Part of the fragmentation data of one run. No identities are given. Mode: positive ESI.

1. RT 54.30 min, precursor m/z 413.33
Small (<10%): m/z 170.911,189.022,216.882,352.768,354.831
Medium (10-40%): m/z 302.209,344.818
Large (>40%): m/z 301.122

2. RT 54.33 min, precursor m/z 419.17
Small (<10%): m/z 281.947,358.860
Medium (10-40%): m/z 127.044,274.157,282.870,350.844,360.819
Large (>40%): m/z 148.913,274.855,293.044

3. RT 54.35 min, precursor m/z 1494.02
Small (<10%): m/z 1175.868,1392.475,1468.559
Medium (10-40%): m/z 572.916,1404.788,1425.072,1431.889
Large (>40%): m/z 1412.717,1460.868,1464.987

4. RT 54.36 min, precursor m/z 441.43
Medium (10-40%): m/z 316.251,324.936,326.912,372.867,380.876,382.849,384.143,384.963,423.329
Large (>40%): m/z 315.161

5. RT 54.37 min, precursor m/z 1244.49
Medium (10-40%): m/z 1186.394
Large (>40%): m/z 853.788,1107.317,1170.355,1174.774,1175.696,1177.471,1184.404,1211.452,1228.669

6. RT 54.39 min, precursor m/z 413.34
Small (<10%): m/z 170.989,189.065,216.888,352.957,354.842
Medium (10-40%): m/z 302.149,344.761
Large (>40%): m/z 301.160

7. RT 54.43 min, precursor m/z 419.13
Medium (10-40%): m/z 274.124,282.777,351.834,358.910,360.744
Large (>40%): m/z 126.977,149.019,274.888,293.021,350.876

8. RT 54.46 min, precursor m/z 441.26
Medium (10-40%): m/z 316.178,322.854,324.848,326.882,372.805,380.951,382.846,384.037,423.249
Large (>40%): m/z 315.126

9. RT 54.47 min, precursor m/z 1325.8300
Medium (10-40%): m/z 1047.088,1187.670,1215.165,1262.907,1267.646,1289.092,1295.243,1296.092,1308.285
Large (>40%): m/z 1303.267

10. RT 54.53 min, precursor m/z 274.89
Small (<10%): m/z 80.905
Medium (10-40%): m/z 85.109,159.042
Large (>40%): m/z 127.005,148.973

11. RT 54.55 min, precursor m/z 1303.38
Medium (10-40%): m/z 1168.482,1256.293,1285.185
Large (>40%): m/z 1234.458,1243.574,1265.180,1275.103,1279.369,1286.600,1290.674

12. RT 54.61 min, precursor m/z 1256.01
Large (>40%): m/z 1087.490,1119.671,1128.658,1188.253,1199.187,1209.201,1219.593,1224.868,1235.942,1237.733

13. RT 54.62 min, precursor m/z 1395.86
Medium (10-40%): m/z 1333.857,1339.556,1359.977,1363.739,1367.079,1375.887,1377.127,1378.253
Large (>40%): m/z 1369.159,1370.084

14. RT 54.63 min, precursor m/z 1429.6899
Small (<10%): m/z 713.468,1156.297,1334.181,1382.067,1416.311
Medium (10-40%): m/z 1379.238,1391.623,1395.751,1410.694
Large (>40%): m/z 1401.846

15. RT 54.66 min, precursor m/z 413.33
Small (<10%): m/z 170.907,188.993,352.966,354.851
Medium (10-40%): m/z 302.125,344.865
Large (>40%): m/z 301.126

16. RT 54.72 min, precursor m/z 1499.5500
Small (<10%): m/z 1315.049,1365.381,1409.387,1421.093,1479.573
Medium (10-40%): m/z 1429.355,1452.516,1457.302,1458.020
Large (>40%): m/z 1472.769

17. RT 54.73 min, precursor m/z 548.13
Medium (10-40%): m/z 412.804,420.847,430.826,432.764,488.854
Large (>40%): m/z 305.224,410.818,475.164,478.787,480.783

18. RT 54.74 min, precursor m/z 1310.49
Medium (10-40%): m/z 1241.997,1243.543,1246.978,1263.464,1273.446
Large (>40%): m/z 1266.255,1279.002,1282.570,1288.231,1291.289

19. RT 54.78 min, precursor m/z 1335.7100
Medium (10-40%): m/z 1067.286,1305.282
Large (>40%): m/z 1165.096,1204.939,1217.846,1267.406,1268.576,1308.189,1317.019,1319.233

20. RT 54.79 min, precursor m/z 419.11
Small (<10%): m/z 351.997,401.215
Medium (10-40%): m/z 127.004,274.125,282.908,360.846
Large (>40%): m/z 149.013,274.946,293.057,350.854

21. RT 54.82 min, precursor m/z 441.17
Medium (10-40%): m/z 258.853,316.175,324.896,326.861,354.865,372.783,382.848,384.133,423.193
Large (>40%): m/z 315.215

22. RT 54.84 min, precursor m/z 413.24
Small (<10%): m/z 170.922,189.065,216.987,297.004,352.853,354.782
Medium (10-40%): m/z 302.205,344.921
Large (>40%): m/z 301.134

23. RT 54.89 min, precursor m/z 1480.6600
Small (<10%): m/z 1436.540
Medium (10-40%): m/z 874.698,1405.653,1407.234,1445.851,1460.213,1463.780
Large (>40%): m/z 1443.538,1449.114,1453.652

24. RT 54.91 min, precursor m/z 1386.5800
Small (<10%): m/z 1180.289,1182.740,1319.469,1350.947,1352.104
Medium (10-40%): m/z 1285.607,1339.997,1353.578,1355.017
Large (>40%): m/z 1349.372

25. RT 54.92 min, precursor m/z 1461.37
Small (<10%): m/z 1370.190,1393.279
Medium (10-40%): m/z 1280.579,1317.245,1397.492,1413.834,1418.319
Large (>40%): m/z 1424.702,1427.530,1431.029

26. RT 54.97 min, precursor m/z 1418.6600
Small (<10%): m/z 1333.279,1354.622,1384.962,1387.277,1393.521
Medium (10-40%): m/z 1305.965,1351.971,1380.076,1390.149
Large (>40%): m/z 1378.276

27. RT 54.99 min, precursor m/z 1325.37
Small (<10%): m/z 524.379,1079.217,1281.507,1283.658,1307.500
Medium (10-40%): m/z 1257.833,1279.241,1304.449
Large (>40%): m/z 1300.096,1301.663

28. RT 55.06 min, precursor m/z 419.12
Medium (10-40%): m/z 126.991,274.203,282.819,358.858,360.896,401.072
Large (>40%): m/z 148.954,274.835,292.969,350.770

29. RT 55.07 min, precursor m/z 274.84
Medium (10-40%): m/z 85.052,126.923
Large (>40%): m/z 148.999

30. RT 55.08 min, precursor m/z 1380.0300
Medium (10-40%): m/z 962.985,1176.354,1281.586,1292.052,1303.550,1310.072,1332.330,1344.869,1347.918
Large (>40%): m/z 1356.810

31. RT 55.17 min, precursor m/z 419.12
Small (<10%): m/z 300.860,358.842
Medium (10-40%): m/z 274.329,282.894,360.990
Large (>40%): m/z 127.048,149.010,274.969,293.022,350.869

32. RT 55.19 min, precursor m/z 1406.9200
Medium (10-40%): m/z 1129.316,1186.242,1269.964,1270.565,1299.276,1307.792,1338.743,1343.413,1347.618
Large (>40%): m/z 1379.233

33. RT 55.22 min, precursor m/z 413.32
Small (<10%): m/z 170.919,188.999,216.979,352.816,354.831
Medium (10-40%): m/z 302.143,344.857
Large (>40%): m/z 301.156

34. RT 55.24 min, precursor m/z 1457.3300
Small (<10%): m/z 1293.347,1319.400,1320.875,1359.431,1420.022,1424.883
Medium (10-40%): m/z 1255.133,1421.815,1428.693
Large (>40%): m/z 1403.778

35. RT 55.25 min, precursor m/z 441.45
Medium (10-40%): m/z 304.922,316.235,322.800,326.923,372.762,380.681,382.696,384.035,384.890
Large (>40%): m/z 315.134

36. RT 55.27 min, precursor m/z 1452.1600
Medium (10-40%): m/z 1387.988,1391.720,1393.159,1397.491,1405.942,1420.375,1428.853
Large (>40%): m/z 1396.631,1401.865,1427.037

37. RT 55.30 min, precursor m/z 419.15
Small (<10%): m/z 274.195,334.746
Medium (10-40%): m/z 127.060,282.888,358.867,360.853
Large (>40%): m/z 148.966,274.942,293.049,350.912

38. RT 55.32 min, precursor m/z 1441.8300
Medium (10-40%): m/z 1153.162,1325.128,1330.518,1372.585,1394.314,1406.737,1418.826
Large (>40%): m/z 1391.457,1413.891,1423.989

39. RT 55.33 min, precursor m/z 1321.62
Large (>40%): m/z 1184.378,1190.121,1191.541,1205.800,1257.405,1263.632,1288.786,1292.111,1297.241,1307.457

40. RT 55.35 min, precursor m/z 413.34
Small (<10%): m/z 170.937,216.966,352.919,354.891
Medium (10-40%): m/z 188.998,302.197,344.848
Large (>40%): m/z 301.139

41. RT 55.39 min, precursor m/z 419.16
Small (<10%): m/z 288.946,360.812
Medium (10-40%): m/z 274.245,282.912,358.835
Large (>40%): m/z 126.968,148.954,274.948,293.032,350.887

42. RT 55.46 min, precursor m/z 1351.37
Large (>40%): m/z 1117.657,1200.837,1241.618,1255.767,1290.277,1294.289,1305.666,1307.482,1323.050,1341.433

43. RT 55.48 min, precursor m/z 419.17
Small (<10%): m/z 349.828,359.055
Medium (10-40%): m/z 274.118,282.824,360.857
Large (>40%): m/z 127.018,148.890,274.946,293.036,350.862

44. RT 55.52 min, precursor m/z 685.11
Small (<10%): m/z 266.937,356.110,358.763,616.641
Medium (10-40%): m/z 342.056,355.057,430.067,431.084
Large (>40%): m/z 341.061,429.063

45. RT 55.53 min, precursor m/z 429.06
Medium (10-40%): m/z 342.006,358.832
Large (>40%): m/z 341.059

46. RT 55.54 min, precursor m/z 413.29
Small (<10%): m/z 170.986,189.077,352.866,354.862
Medium (10-40%): m/z 302.083,344.850
Large (>40%): m/z 301.105

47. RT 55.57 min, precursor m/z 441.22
Medium (10-40%): m/z 316.131,324.914,326.930,380.943,384.153,394.942,423.242
Large (>40%): m/z 315.224,372.702,382.928

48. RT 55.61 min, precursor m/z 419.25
Small (<10%): m/z 334.829,351.945,360.820
Medium (10-40%): m/z 126.952,274.183,282.900
Large (>40%): m/z 148.953,274.888,293.055,350.875

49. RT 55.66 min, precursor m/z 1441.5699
Medium (10-40%): m/z 876.321,1346.142,1347.398,1371.463,1398.283,1402.022,1414.986,1416.515
Large (>40%): m/z 1400.427,1417.694

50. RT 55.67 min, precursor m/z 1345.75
Medium (10-40%): m/z 1278.636
Large (>40%): m/z 762.686,1247.813,1253.569,1307.968,1309.940,1315.790,1325.217,1326.381,1327.104

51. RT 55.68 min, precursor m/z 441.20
Medium (10-40%): m/z 316.244,322.996,354.854,372.842,380.906,382.982,384.150,394.914,423.072
Large (>40%): m/z 315.133

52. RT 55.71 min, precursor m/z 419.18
Small (<10%): m/z 302.842,351.871,358.854
Medium (10-40%): m/z 126.984,282.834,360.853
Large (>40%): m/z 148.962,274.826,293.019,350.906

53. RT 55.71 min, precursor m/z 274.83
Small (<10%): m/z 206.002,207.178
Medium (10-40%): m/z 85.036,127.091
Large (>40%): m/z 149.024

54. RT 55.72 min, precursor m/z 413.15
Small (<10%): m/z 352.804,354.813
Medium (10-40%): m/z 170.947,188.999,302.182,344.852
Large (>40%): m/z 301.121

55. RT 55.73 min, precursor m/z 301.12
Small (<10%): m/z 172.064
Medium (10-40%): m/z 189.880
Large (>40%): m/z 170.960,189.068

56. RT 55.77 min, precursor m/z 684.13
Small (<10%): m/z 358.743,616.745
Medium (10-40%): m/z 342.103,355.087,430.050,614.678,665.244,666.440
Large (>40%): m/z 341.056,429.025

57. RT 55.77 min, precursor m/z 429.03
Medium (10-40%): m/z 342.035,358.674
Large (>40%): m/z 341.007

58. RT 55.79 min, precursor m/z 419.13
Medium (10-40%): m/z 126.958,274.192,282.832,334.923,360.850,400.981
Large (>40%): m/z 149.034,274.947,293.029,350.851

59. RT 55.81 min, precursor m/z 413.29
Small (<10%): m/z 171.009,216.985,352.835,354.851
Medium (10-40%): m/z 188.958,302.205,344.824
Large (>40%): m/z 301.147

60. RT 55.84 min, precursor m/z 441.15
Medium (10-40%): m/z 316.238,324.852,326.908,354.815,380.914,382.842,384.222,423.205
Large (>40%): m/z 315.130,372.782

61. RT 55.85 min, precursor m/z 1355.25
Medium (10-40%): m/z 1228.675,1237.486,1285.735,1301.466,1302.163,1331.084,1335.640,1346.804
Large (>40%): m/z 1305.712,1327.234

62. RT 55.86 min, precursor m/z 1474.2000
Medium (10-40%): m/z 726.616
Large (>40%): m/z 1215.877,1336.632,1339.159,1400.648,1405.308,1428.520,1439.669,1450.856,1454.783

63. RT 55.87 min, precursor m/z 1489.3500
Small (<10%): m/z 1239.484,1258.064,1282.174,1418.148,1429.288
Medium (10-40%): m/z 1384.430,1461.964
Large (>40%): m/z 1443.152,1460.250,1469.280

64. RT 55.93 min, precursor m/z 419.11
Small (<10%): m/z 274.177
Medium (10-40%): m/z 126.993,282.834,351.920,358.691,360.894
Large (>40%): m/z 148.923,274.868,293.103,350.892

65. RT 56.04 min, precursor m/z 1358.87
Medium (10-40%): m/z 588.345,1253.467,1267.909,1277.282,1301.122,1317.435,1318.445,1322.020,1334.943
Large (>40%): m/z 1330.885

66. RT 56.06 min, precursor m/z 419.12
Medium (10-40%): m/z 274.291,281.936,282.849,358.899,360.841
Large (>40%): m/z 126.929,148.896,274.948,293.050,350.879

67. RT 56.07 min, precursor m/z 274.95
Small (<10%): m/z 150.093
Medium (10-40%): m/z 85.059,126.971
Large (>40%): m/z 149.015

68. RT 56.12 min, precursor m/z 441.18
Medium (10-40%): m/z 258.890,304.922,316.248,324.937,326.886,380.941,384.167,423.165
Large (>40%): m/z 315.164,372.878

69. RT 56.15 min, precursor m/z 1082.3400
Medium (10-40%): m/z 878.685,945.506,946.683,1012.513,1014.648,1020.010,1066.029
Large (>40%): m/z 944.506,1034.988,1058.490

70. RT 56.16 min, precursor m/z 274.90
Small (<10%): m/z 91.076,239.065
Medium (10-40%): m/z 84.899,127.082,205.989,207.092
Large (>40%): m/z 148.989

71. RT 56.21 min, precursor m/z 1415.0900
Small (<10%): m/z 1268.384,1317.383,1376.252,1390.421
Medium (10-40%): m/z 1328.518,1341.129,1345.127
Large (>40%): m/z 1353.073,1381.344,1387.083

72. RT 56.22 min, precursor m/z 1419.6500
Medium (10-40%): m/z 1225.502,1282.241,1304.551,1369.852,1375.367,1379.259,1396.598,1400.481
Large (>40%): m/z 1312.890,1393.285

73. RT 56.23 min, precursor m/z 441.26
Medium (10-40%): m/z 171.006,316.151,322.825,327.027,372.724,382.887,384.108,394.948,423.162
Large (>40%): m/z 315.140

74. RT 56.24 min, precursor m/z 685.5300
Small (<10%): m/z 343.123,356.100,548.875,626.757
Medium (10-40%): m/z 342.062,355.160,431.001
Large (>40%): m/z 341.051,429.079,430.042

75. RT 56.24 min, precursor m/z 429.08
Medium (10-40%): m/z 341.979,358.724
Large (>40%): m/z 340.991

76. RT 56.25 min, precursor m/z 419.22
Small (<10%): m/z 166.980
Medium (10-40%): m/z 274.268,282.893,358.724,360.673
Large (>40%): m/z 126.976,148.952,274.979,293.039,350.907

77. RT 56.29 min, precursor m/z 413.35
Small (<10%): m/z 170.923,189.041,352.839,354.926
Medium (10-40%): m/z 302.153,344.761
Large (>40%): m/z 301.106

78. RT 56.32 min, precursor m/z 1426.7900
Large (>40%): m/z 1126.940,1228.562,1289.925,1332.773,1391.242,1394.702,1397.431,1403.768,1404.807,1409.448

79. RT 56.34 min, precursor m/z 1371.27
Medium (10-40%): m/z 1301.082,1302.462,1324.375,1333.599,1335.215,1337.626,1338.443,1355.993,1360.846
Large (>40%): m/z 1343.997

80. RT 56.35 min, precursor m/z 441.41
Medium (10-40%): m/z 316.209,322.729,324.870,326.812,380.841,382.845,383.980,423.290
Large (>40%): m/z 315.156,372.776

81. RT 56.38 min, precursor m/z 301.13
Small (<10%): m/z 172.049
Medium (10-40%): m/z 190.055
Large (>40%): m/z 171.000,189.021

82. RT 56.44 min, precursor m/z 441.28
Medium (10-40%): m/z 304.896,316.157,324.954,326.878,372.830,380.899,382.858,384.105,422.660
Large (>40%): m/z 315.109

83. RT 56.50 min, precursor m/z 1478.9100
Small (<10%): m/z 1284.279,1291.072,1296.104,1393.385,1458.893
Medium (10-40%): m/z 1448.717,1455.370
Large (>40%): m/z 1449.760,1450.980,1452.282

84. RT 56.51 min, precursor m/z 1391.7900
Small (<10%): m/z 719.249,1253.276,1348.366,1352.747,1367.217
Medium (10-40%): m/z 1308.173,1323.472,1370.127
Large (>40%): m/z 1362.406,1368.196

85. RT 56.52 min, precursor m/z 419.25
Small (<10%): m/z 302.847,358.899
Medium (10-40%): m/z 274.111,282.864,350.835,360.676
Large (>40%): m/z 126.908,148.948,274.879,293.023

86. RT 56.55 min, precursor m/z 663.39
Small (<10%): m/z 550.784
Medium (10-40%): m/z 551.404,606.852
Large (>40%): m/z 607.452

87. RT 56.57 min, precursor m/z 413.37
Small (<10%): m/z 170.994,189.045,217.005,352.951,354.876
Medium (10-40%): m/z 302.170,344.835
Large (>40%): m/z 301.122

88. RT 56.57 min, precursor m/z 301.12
Small (<10%): m/z 172.018
Medium (10-40%): m/z 190.107
Large (>40%): m/z 170.979,188.986

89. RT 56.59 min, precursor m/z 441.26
Medium (10-40%): m/z 316.241,322.921,324.881,326.875,372.796,380.922,382.915,384.102,422.335
Large (>40%): m/z 315.174

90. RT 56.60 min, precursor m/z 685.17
Small (<10%): m/z 267.036,343.082,356.148,358.702
Medium (10-40%): m/z 342.092,355.088,431.010
Large (>40%): m/z 341.010,429.077,430.057

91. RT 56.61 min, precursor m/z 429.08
Medium (10-40%): m/z 342.131,358.671
Large (>40%): m/z 341.070

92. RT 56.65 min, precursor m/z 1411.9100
Medium (10-40%): m/z 455.115,1193.762,1289.843,1295.404,1318.440,1333.508,1352.144,1361.856,1375.647
Large (>40%): m/z 1387.707

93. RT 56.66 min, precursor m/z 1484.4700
Medium (10-40%): m/z 1237.265,1386.321,1421.511,1422.387,1423.443,1447.305,1448.497,1461.669,1466.505
Large (>40%): m/z 1460.204

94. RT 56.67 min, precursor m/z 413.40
Small (<10%): m/z 171.023,188.996,218.907,352.813,354.883
Medium (10-40%): m/z 302.206,344.772
Large (>40%): m/z 301.143

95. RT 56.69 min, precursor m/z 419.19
Small (<10%): m/z 166.981,281.936
Medium (10-40%): m/z 274.322,282.915,360.849
Large (>40%): m/z 126.973,148.961,275.014,293.014,350.852

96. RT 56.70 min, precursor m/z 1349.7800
Medium (10-40%): m/z 941.532,1288.477,1303.464,1304.398,1305.339,1312.577,1315.852
Large (>40%): m/z 1279.945,1311.696,1319.696

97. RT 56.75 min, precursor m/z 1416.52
Medium (10-40%): m/z 1236.617,1278.608,1298.493,1327.303,1370.549,1381.016,1384.983
Large (>40%): m/z 1347.144,1348.374,1388.139

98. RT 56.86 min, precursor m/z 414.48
Small (<10%): m/z 170.939,189.001
Medium (10-40%): m/z 278.793,288.999,302.200,346.882
Large (>40%): m/z 301.125

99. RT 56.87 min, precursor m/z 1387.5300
Medium (10-40%): m/z 1133.170,1257.183,1261.035,1263.470,1307.920,1333.004,1336.848,1351.423
Large (>40%): m/z 1355.797,1360.353

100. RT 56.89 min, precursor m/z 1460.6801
Medium (10-40%): m/z 1203.231,1261.330,1288.729,1310.022,1387.054,1414.552,1425.259,1445.504
Large (>40%): m/z 1403.736,1427.818

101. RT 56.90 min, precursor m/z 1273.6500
Large (>40%): m/z 817.797,1042.292,1043.870,1136.495,1170.631,1206.124,1207.930,1215.399,1236.493,1250.365

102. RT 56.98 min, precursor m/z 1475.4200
Medium (10-40%): m/z 1174.687,1396.144,1410.112,1436.624,1439.458
Large (>40%): m/z 1321.638,1406.035,1431.761,1435.983,1447.027

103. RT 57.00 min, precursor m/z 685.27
Small (<10%): m/z 343.084,356.144,358.686,616.709
Medium (10-40%): m/z 342.092,355.099,430.034,431.062
Large (>40%): m/z 341.035,429.040

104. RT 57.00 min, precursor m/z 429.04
Medium (10-40%): m/z 342.061,358.762
Large (>40%): m/z 341.029

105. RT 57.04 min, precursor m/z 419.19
Small (<10%): m/z 332.890,358.945
Medium (10-40%): m/z 274.201,282.814,350.901,360.850
Large (>40%): m/z 126.978,148.926,274.982,292.966

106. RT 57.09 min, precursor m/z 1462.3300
Medium (10-40%): m/z 797.767,1234.897,1277.420,1367.475,1400.780,1415.489,1423.748
Large (>40%): m/z 1355.555,1430.022,1436.080

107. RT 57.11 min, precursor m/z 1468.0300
Large (>40%): m/z 834.844,1234.541,1347.175,1378.314,1419.347,1421.815,1424.391,1432.647,1442.044,1448.921

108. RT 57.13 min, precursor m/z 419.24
Small (<10%): m/z 300.885
Medium (10-40%): m/z 274.245,282.904,350.917,360.830,401.108
Large (>40%): m/z 127.020,148.921,274.954,293.061

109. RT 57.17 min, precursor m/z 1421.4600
Medium (10-40%): m/z 1189.781,1317.928,1330.366,1368.044,1372.607,1398.787,1402.443
Large (>40%): m/z 1393.994,1394.747,1396.289

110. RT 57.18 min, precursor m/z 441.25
Medium (10-40%): m/z 316.177,322.891,324.919,326.885,372.892,380.871,382.921,384.062,423.065
Large (>40%): m/z 315.271

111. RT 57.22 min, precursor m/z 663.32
Small (<10%): m/z 495.331
Medium (10-40%): m/z 551.276,606.788
Large (>40%): m/z 607.455

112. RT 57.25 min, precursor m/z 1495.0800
Medium (10-40%): m/z 1027.321,1404.522,1456.589,1466.863,1469.556,1474.117,1477.635,1481.925
Large (>40%): m/z 1464.021,1467.935

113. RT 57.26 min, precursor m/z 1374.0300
Medium (10-40%): m/z 1045.111,1262.881
Large (>40%): m/z 1089.287,1100.539,1249.720,1271.547,1333.721,1340.217,1347.563,1350.629

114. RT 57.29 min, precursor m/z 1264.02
Medium (10-40%): m/z 1097.913,1160.757,1178.748,1214.218,1250.774
Large (>40%): m/z 1112.523,1126.489,1226.891,1228.688,1245.169

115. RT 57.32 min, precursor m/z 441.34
Medium (10-40%): m/z 316.244,324.901,326.982,380.833,382.832,384.109,384.992,423.052
Large (>40%): m/z 315.166,372.804

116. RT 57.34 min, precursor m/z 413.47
Small (<10%): m/z 170.957,188.983,352.848,354.902
Medium (10-40%): m/z 302.174,344.705
Large (>40%): m/z 301.137

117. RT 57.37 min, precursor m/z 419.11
Small (<10%): m/z 281.962,300.946
Medium (10-40%): m/z 274.284,282.881,350.881,360.887
Large (>40%): m/z 126.987,148.994,274.993,292.972

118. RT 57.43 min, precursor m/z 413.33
Small (<10%): m/z 170.932,188.997,218.951,352.741,354.904
Medium (10-40%): m/z 302.253,344.861
Large (>40%): m/z 301.137

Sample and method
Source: Pelagomonas sp.
Mass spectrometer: LTQ XL
Preparation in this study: Total lipid extracts of phytoplankton cultures analysed by LC-MS on an LTQ XL in positive ion mode.
Sample: strain: CCMP1756; medium: iron-free medium; extract: total lipid extract; method: LTQ XL, positive mode
Title: Eukaryotic marine phytoplankton cultures total lipid extracts positive mode
Repository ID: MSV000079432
